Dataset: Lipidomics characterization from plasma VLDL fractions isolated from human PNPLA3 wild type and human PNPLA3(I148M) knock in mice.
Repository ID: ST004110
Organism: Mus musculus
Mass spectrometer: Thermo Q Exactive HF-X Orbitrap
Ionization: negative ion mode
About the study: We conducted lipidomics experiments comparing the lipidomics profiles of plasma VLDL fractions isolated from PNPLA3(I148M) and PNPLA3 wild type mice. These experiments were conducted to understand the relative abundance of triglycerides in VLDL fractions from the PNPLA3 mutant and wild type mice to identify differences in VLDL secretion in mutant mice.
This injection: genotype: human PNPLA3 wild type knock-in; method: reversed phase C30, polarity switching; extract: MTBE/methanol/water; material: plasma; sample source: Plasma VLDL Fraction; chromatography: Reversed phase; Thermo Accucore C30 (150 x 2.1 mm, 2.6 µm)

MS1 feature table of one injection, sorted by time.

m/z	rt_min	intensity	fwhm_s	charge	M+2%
248.730	20.26	1.2e5	17	-	-
793.630	20.26	9.9e4	13	-	-
248.829	20.26	9.4e4	22	-	-
556.872	20.28	7.6e4	6	-	-
595.568	20.29	1.5e5	83	-	-
731.623	20.29	8.6e4	17	-	-
325.034	20.29	6.8e4	10	-	-
301.525	20.29	6.6e4	6	-	-
550.945	20.29	6.6e4	3	-	-
695.655	20.31	9.9e4	12	-	-
244.107	20.31	8.0e4	9	-	-
372.127	20.31	7.8e4	5	-	-
597.547	20.31	6.3e4	11	-	-
538.926	20.32	9.8e4	9	-	-
315.103	20.32	6.3e4	9	-	-
580.576	20.32	6.1e4	11	-	-
457.389	20.32	5.8e4	7	-	-
224.930	20.34	1.5e5	26	-	-
219.098	20.34	8.8e4	9	-	-
455.411	20.34	8.6e4	31	-	-
236.106	20.35	9.1e4	11	-	-
656.887	20.35	8.5e4	18	-	-
212.911	20.37	1.5e5	4	-	-
228.905	20.37	8.7e4	8	-	-
743.595	20.37	8.4e4	25	-	-
245.989	20.37	8.3e4	18	-	-
208.049	20.37	8.2e4	15	-	-
467.948	20.38	1.0e5	25	-	-
267.011	20.38	6.1e4	7	-	-
623.599	20.40	1.1e5	18	-	-
484.955	20.40	9.1e4	9	-	-
399.150	20.40	6.4e4	11	-	-
286.116	20.41	5.6e4	6	-	-
510.883	20.42	7.7e4	7	-	-
367.907	20.42	7.3e4	38	-	-
266.911	20.44	8.6e4	28	-	-
597.546	20.44	8.2e4	9	-	-
296.982	20.44	7.2e4	18	-	-
594.964	20.44	6.7e4	11	-	-
397.369	20.44	5.8e4	6	-	-
798.607	20.45	1.1e5	165	-	-
244.107	20.45	9.0e4	4	-	-
668.627	20.45	8.8e4	5	-	-
362.941	20.47	8.0e4	7	-	-
840.946	20.48	1.2e5	75	-	-
472.936	20.48	9.9e4	16	-	-
550.880	20.48	9.3e4	38	-	-
400.109	20.48	8.4e4	6	-	-
656.948	20.48	6.6e4	9	-	-
565.557	20.50	1.7e5	18	-	-
232.932	20.50	1.2e5	45	-	-
236.106	20.50	7.7e4	17	-	-
466.944	20.51	5.0e4	6	-	-
995.879	20.53	8.8e4	5	1	-
736.586	20.53	7.3e4	33	-	-
342.053	20.53	7.1e4	18	-	-
325.034	20.53	6.8e4	8	-	-
624.861	20.53	5.5e4	7	-	-
248.730	20.54	8.4e4	4	-	-
427.156	20.56	7.5e4	5	-	-
227.967	20.56	5.7e4	5	-	-
221.154	20.56	5.6e4	6	-	-
357.116	20.57	1.4e5	10	-	-
257.126	20.57	8.4e4	19	-	-
371.168	20.57	8.3e4	12	-	-
229.108	20.59	7.7e4	4	-	-
386.130	20.59	7.6e4	12	-	-
212.988	20.59	6.5e4	13	-	-
568.893	20.60	9.7e4	41	-	-
763.605	20.63	7.8e4	9	-	-
399.150	20.63	6.0e4	5	-	-
286.027	20.63	5.0e4	7	-	-
709.647	20.64	1.1e5	27	-	-
228.982	20.64	5.1e4	10	-	-
756.946	20.66	1.4e5	53	-	-
539.505	20.66	9.2e4	10	-	-
246.121	20.66	7.3e4	7	-	-
510.882	20.66	5.0e4	8	-	-
315.082	20.67	9.7e4	42	-	-
345.983	20.67	5.9e4	13	-	-
425.401	20.69	1.2e5	19	-	-
248.829	20.69	1.0e5	35	-	-
362.876	20.69	9.4e4	48	-	-
439.889	20.69	8.9e4	19	-	-
315.143	20.69	8.4e4	15	-	-
260.916	20.69	7.4e4	12	-	-
241.095	20.70	1.2e5	76	-	-
301.525	20.70	7.2e4	11	-	-
344.091	20.72	9.7e4	65	-	-
231.049	20.72	9.1e4	57	-	-
511.474	20.72	8.9e4	9	-	-
467.948	20.72	8.9e4	10	-	-
247.094	20.73	7.5e4	24	-	-
276.104	20.73	6.7e4	16	-	-
731.623	20.76	1.0e5	32	-	-
203.021	20.76	8.1e4	19	-	-
594.964	20.76	6.9e4	13	-	-
213.099	20.78	7.4e4	22	-	-
212.988	20.78	7.1e4	4	-	-
597.546	20.79	1.2e5	25	-	-
244.106	20.79	7.3e4	5	-	-
239.129	20.79	7.1e4	5	-	-
266.910	20.79	6.4e4	7	-	-
204.970	20.79	5.9e4	9	-	-
375.164	20.80	1.0e5	5	-	-
622.862	20.80	9.7e4	33	-	-
245.989	20.80	9.4e4	11	-	-
346.872	20.80	8.5e4	10	-	-
247.795	20.80	8.1e4	20	-	-
522.911	20.80	7.4e4	4	-	-
258.121	20.80	7.3e4	5	-	-
331.113	20.80	7.3e4	11	-	-
623.599	20.82	1.3e5	44	-	-
294.179	20.82	1.2e5	47	-	-
852.965	20.82	1.0e5	33	-	-
230.041	20.82	8.9e4	28	-	-
492.856	20.82	8.5e4	26	-	-
297.153	20.82	7.0e4	8	-	-
466.945	20.82	6.7e4	12	-	-
386.130	20.83	1.2e5	16	-	-
317.966	20.83	1.1e5	115	-	-
651.631	20.83	1.0e5	5	-	-
525.471	20.83	6.5e4	4	-	-
262.990	20.85	8.4e4	9	-	-
372.127	20.85	7.9e4	13	-	-
485.162	20.85	7.8e4	8	-	-
457.167	20.85	7.1e4	8	-	-
668.627	20.86	8.9e4	5	-	-
468.451	20.86	6.9e4	7	-	-
427.157	20.86	5.2e4	9	-	-
506.872	20.91	6.8e4	11	-	-
514.894	20.91	6.8e4	4	-	-
552.943	20.91	5.4e4	6	-	-
568.892	20.92	6.4e4	5	-	-
508.894	20.92	6.2e4	11	-	-
490.859	20.92	6.0e4	15	-	-
348.870	20.94	9.7e4	5	-	-
425.400	20.95	1.0e5	15	-	-
249.118	20.95	9.0e4	34	-	-
538.927	20.95	8.7e4	5	-	-
542.486	20.95	7.1e4	9	-	-
229.107	20.95	6.1e4	12	-	-
556.872	20.95	5.3e4	7	-	-
249.023	20.97	9.9e4	13	-	-
400.109	20.97	7.4e4	7	-	-
262.977	20.97	6.9e4	6	-	-
397.369	20.98	9.4e4	11	-	-
719.587	21.00	1.1e5	75	-	-
246.121	21.00	7.4e4	4	-	-
482.466	21.00	6.7e4	16	-	-
456.898	21.00	5.8e4	7	-	-
313.047	21.04	1.0e5	26	-	-
361.148	21.04	5.6e4	7	-	-
212.911	21.05	1.8e5	8	-	-
798.607	21.05	9.4e4	8	-	-
262.124	21.05	7.8e4	19	-	-
219.098	21.07	7.1e4	13	-	-
511.474	21.08	8.2e4	41	-	-
323.036	21.08	6.8e4	5	-	-
371.169	21.08	6.0e4	6	-	-
346.872	21.10	1.5e5	32	-	-
756.946	21.10	1.0e5	12	-	-
604.851	21.10	9.7e4	16	-	-
579.573	21.12	1.6e5	40	-	-
224.926	21.12	1.6e5	10	-	-
538.927	21.12	8.8e4	5	-	-
385.135	21.12	8.3e4	6	-	-
585.534	21.12	7.1e4	11	-	-
426.951	21.13	8.9e4	15	-	-
250.160	21.13	8.6e4	31	-	-
594.593	21.13	6.6e4	9	-	-
439.889	21.14	9.7e4	50	-	-
492.856	21.14	8.1e4	18	-	-
301.526	21.14	7.3e4	11	-	-
486.952	21.14	6.3e4	25	-	-
329.158	21.16	1.1e5	110	-	-
358.086	21.16	9.9e4	55	-	-
779.750	21.16	8.1e4	12	-	-
613.568	21.16	5.9e4	5	-	-
229.938	21.16	4.6e4	8	-	-
472.936	21.17	1.4e5	11	-	-
300.082	21.17	1.4e5	22	-	-
331.113	21.17	1.1e5	19	-	-
635.636	21.17	1.0e5	29	-	-
542.487	21.17	9.7e4	9	-	-
212.988	21.17	8.6e4	49	-	-
506.872	21.17	8.0e4	15	-	-
315.143	21.17	7.7e4	28	-	-
656.886	21.19	1.4e5	16	-	-
253.089	21.19	1.3e5	11	-	-
396.892	21.19	1.1e5	13	-	-
342.053	21.19	1.1e5	31	-	-
236.106	21.19	1.0e5	35	-	-
490.859	21.19	9.0e4	10	-	-
653.608	21.19	7.9e4	17	-	-
303.132	21.19	6.9e4	9	-	-
257.126	21.19	6.6e4	15	-	-
482.958	21.20	1.7e5	22	-	-
586.838	21.20	1.4e5	13	-	-
204.970	21.20	1.1e5	9	-	-
346.997	21.20	1.0e5	12	-	-
458.895	21.20	1.0e5	27	-	-
681.641	21.20	9.3e4	9	-	-
467.948	21.20	9.1e4	31	-	-
375.164	21.20	7.4e4	17	-	-
294.098	21.20	6.2e4	6	-	-
314.109	21.22	1.2e5	47	-	-
456.898	21.22	1.0e5	23	-	-
696.659	21.22	9.5e4	30	-	-
249.118	21.22	9.1e4	10	-	-
598.548	21.22	8.8e4	7	-	-
246.121	21.22	7.8e4	9	-	-
267.011	21.22	7.6e4	10	-	-
542.855	21.22	7.3e4	15	-	-
480.960	21.22	6.9e4	10	-	-
249.220	21.22	6.8e4	9	-	-
293.103	21.22	6.1e4	9	-	-
514.922	21.23	1.2e5	13	-	-
508.894	21.23	1.0e5	19	-	-
399.960	21.23	9.9e4	84	-	-
249.023	21.23	9.3e4	4	-	-
357.077	21.23	8.6e4	8	-	-
510.883	21.23	8.2e4	19	-	-
548.883	21.23	8.1e4	9	-	-
453.136	21.23	6.9e4	7	-	-
357.137	21.23	5.6e4	8	-	-
379.150	21.23	5.1e4	8	-	-
521.914	21.25	1.3e5	14	-	-
736.586	21.25	1.2e5	48	-	-
315.103	21.25	9.1e4	5	-	-
536.929	21.25	6.9e4	9	-	-
482.467	21.25	6.7e4	15	-	-
470.939	21.26	1.8e5	19	-	-
250.964	21.26	1.3e5	54	-	-
500.907	21.26	1.3e5	20	-	-
262.990	21.26	1.2e5	10	-	-
442.895	21.26	1.2e5	30	-	-
737.582	21.26	1.1e5	9	-	-
386.130	21.26	1.0e5	26	-	-
522.911	21.26	1.0e5	18	-	-
471.405	21.26	1.0e5	29	-	-
426.985	21.26	9.1e4	16	-	-
854.962	21.26	8.9e4	9	-	-
266.911	21.26	8.3e4	34	-	-
454.435	21.26	6.5e4	19	-	-
225.897	21.27	1.0e5	56	-	-
269.140	21.27	8.7e4	24	-	-
594.963	21.27	8.3e4	13	-	-
457.167	21.27	7.2e4	14	-	-
371.169	21.30	9.6e4	8	-	-
594.592	21.30	9.0e4	11	-	-
221.154	21.30	6.8e4	11	-	-
229.937	21.32	7.9e4	13	-	-
304.127	21.33	8.9e4	13	-	-
384.084	21.35	1.1e5	58	-	-
572.888	21.36	1.4e5	53	-	-
625.577	21.36	8.8e4	29	-	-
208.049	21.36	8.5e4	8	-	-
229.108	21.36	6.8e4	10	-	-
505.903	21.36	5.9e4	11	-	-
584.906	21.38	1.1e5	47	-	-
213.099	21.38	1.0e5	12	-	-
604.851	21.38	8.4e4	21	-	-
317.082	21.38	7.3e4	19	-	-
743.596	21.39	9.8e4	33	-	-
231.048	21.39	8.4e4	20	-	-
538.926	21.41	8.5e4	11	-	-
385.134	21.41	7.5e4	17	-	-
568.894	21.41	5.5e4	5	-	-
390.871	21.42	1.0e5	11	-	-
367.907	21.42	1.0e5	43	-	-
247.094	21.42	9.4e4	23	-	-
286.116	21.42	7.8e4	9	-	-
301.528	21.42	6.7e4	6	-	-
301.076	21.42	4.7e4	8	-	-
299.148	21.44	5.6e4	8	-	-
539.505	21.45	8.9e4	24	-	-
679.662	21.45	8.9e4	13	-	-
793.630	21.47	1.2e5	52	-	-
372.127	21.47	8.6e4	11	-	-
649.652	21.47	8.0e4	9	-	-
618.868	21.48	1.1e5	31	-	-
756.945	21.48	1.0e5	20	-	-
536.929	21.49	9.2e4	10	-	-
262.124	21.49	7.6e4	16	-	-
264.934	21.51	1.0e5	73	-	-
466.945	21.51	1.0e5	39	-	-
248.831	21.51	1.0e5	4	-	-
608.846	21.51	7.4e4	12	-	-
365.135	21.51	5.3e4	5	-	-
249.214	21.53	8.8e4	6	-	-
219.098	21.53	7.7e4	21	-	-
525.471	21.53	5.9e4	8	-	-
278.111	21.54	1.1e5	88	-	-
838.948	21.54	1.0e5	24	-	-
586.904	21.56	1.2e5	45	-	-
212.911	21.56	8.6e4	12	-	-
494.972	21.56	6.9e4	7	-	-
568.892	21.57	8.3e4	16	-	-
266.910	21.57	7.6e4	6	-	-
229.108	21.57	5.9e4	5	-	-
620.865	21.59	1.2e5	67	-	-
606.849	21.59	1.2e5	34	-	-
300.976	21.59	1.2e5	89	-	-
243.117	21.59	9.3e4	5	-	-
854.961	21.59	8.7e4	25	-	-
257.126	21.59	6.7e4	9	-	-
763.606	21.59	5.9e4	8	-	-
224.930	21.60	1.7e5	19	-	-
327.093	21.60	7.3e4	8	-	-
694.958	21.60	6.6e4	6	-	-
521.915	21.62	9.7e4	15	-	-
467.948	21.62	9.1e4	12	2	-
677.682	21.62	8.3e4	12	-	-
246.121	21.62	7.0e4	6	-	-
269.140	21.62	7.0e4	11	-	-
236.930	21.63	1.3e5	52	-	-
285.968	21.63	7.5e4	11	-	-
508.894	21.63	6.2e4	7	-	-
500.906	21.64	9.9e4	5	-	-
544.967	21.64	9.5e4	38	-	-
371.169	21.64	7.8e4	35	-	-
460.892	21.64	7.7e4	8	-	-
702.589	21.64	7.0e4	9	-	-
426.985	21.66	1.0e5	28	-	-
458.895	21.66	9.0e4	16	-	-
344.091	21.66	8.8e4	24	-	-
553.503	21.66	7.1e4	5	-	-
229.937	21.66	7.1e4	10	-	-
595.568	21.67	1.1e5	23	-	-
262.075	21.67	1.0e5	17	-	-
442.895	21.67	1.0e5	18	-	-
586.838	21.67	8.9e4	26	-	-
522.911	21.67	8.1e4	20	-	-
529.472	21.67	7.9e4	20	-	-
361.148	21.67	7.5e4	18	-	-
250.161	21.67	7.1e4	5	-	-
385.135	21.67	6.6e4	9	-	-
228.982	21.67	5.5e4	11	-	-
375.164	21.69	9.7e4	11	-	-
315.104	21.69	9.0e4	15	-	-
663.667	21.69	8.1e4	11	-	-
607.605	21.71	1.4e5	107	-	-
594.964	21.71	9.6e4	19	-	-
249.023	21.71	9.2e4	4	-	-
852.965	21.72	1.2e5	36	-	-
456.898	21.72	9.9e4	12	-	-
314.109	21.72	8.0e4	18	-	-
510.882	21.72	7.6e4	16	-	-
536.929	21.72	6.2e4	5	-	-
429.136	21.73	6.4e4	7	-	-
471.404	21.76	1.0e5	14	-	-
331.113	21.76	9.0e4	14	-	-
394.976	21.76	6.3e4	9	-	-
203.020	21.76	5.4e4	11	-	-
608.846	21.78	8.4e4	8	-	-
245.989	21.78	7.4e4	12	-	-
249.117	21.79	9.8e4	23	-	-
1029.874	21.79	6.8e4	7	-	-
202.918	21.81	1.1e5	37	-	-
262.124	21.82	9.2e4	20	-	-
840.946	21.82	8.9e4	11	-	-
333.938	21.82	8.7e4	11	-	-
231.048	21.82	7.9e4	17	-	-
257.126	21.84	1.1e5	16	-	-
278.111	21.84	1.0e5	22	-	-
440.419	21.84	9.5e4	8	-	-
247.983	21.84	8.3e4	7	-	-
262.990	21.84	7.0e4	12	-	-
756.946	21.85	9.7e4	14	-	-
486.952	21.85	6.8e4	7	-	-
229.108	21.85	6.6e4	5	-	-
239.950	21.85	6.4e4	7	-	-
224.927	21.87	1.7e5	9	-	-
250.981	21.87	1.5e5	95	-	-
651.631	21.88	1.2e5	72	-	-
737.581	21.88	8.7e4	21	-	-
482.466	21.88	7.9e4	26	-	-
636.639	21.88	6.8e4	4	-	-
407.146	21.89	7.0e4	5	-	-
585.535	21.89	6.3e4	6	-	-
521.915	21.91	9.3e4	17	-	-
385.135	21.91	8.4e4	13	-	-
539.505	21.91	7.6e4	16	-	-
679.662	21.92	1.0e5	26	-	-
246.121	21.92	8.2e4	17	-	-
529.471	21.92	6.8e4	7	-	-
264.095	21.92	5.7e4	8	-	-
213.099	21.94	9.5e4	15	-	-
221.154	21.94	9.3e4	31	-	-
514.921	21.95	8.3e4	5	-	-
604.852	21.95	7.2e4	7	-	-
344.091	21.97	9.4e4	17	-	-
807.781	21.97	9.0e4	18	-	-
314.109	22.00	8.4e4	14	-	-
255.110	22.00	7.0e4	8	-	-
247.094	22.01	9.3e4	23	-	-
227.115	22.01	5.9e4	8	-	-
225.897	22.03	1.7e5	11	-	-
467.948	22.03	9.2e4	21	-	-
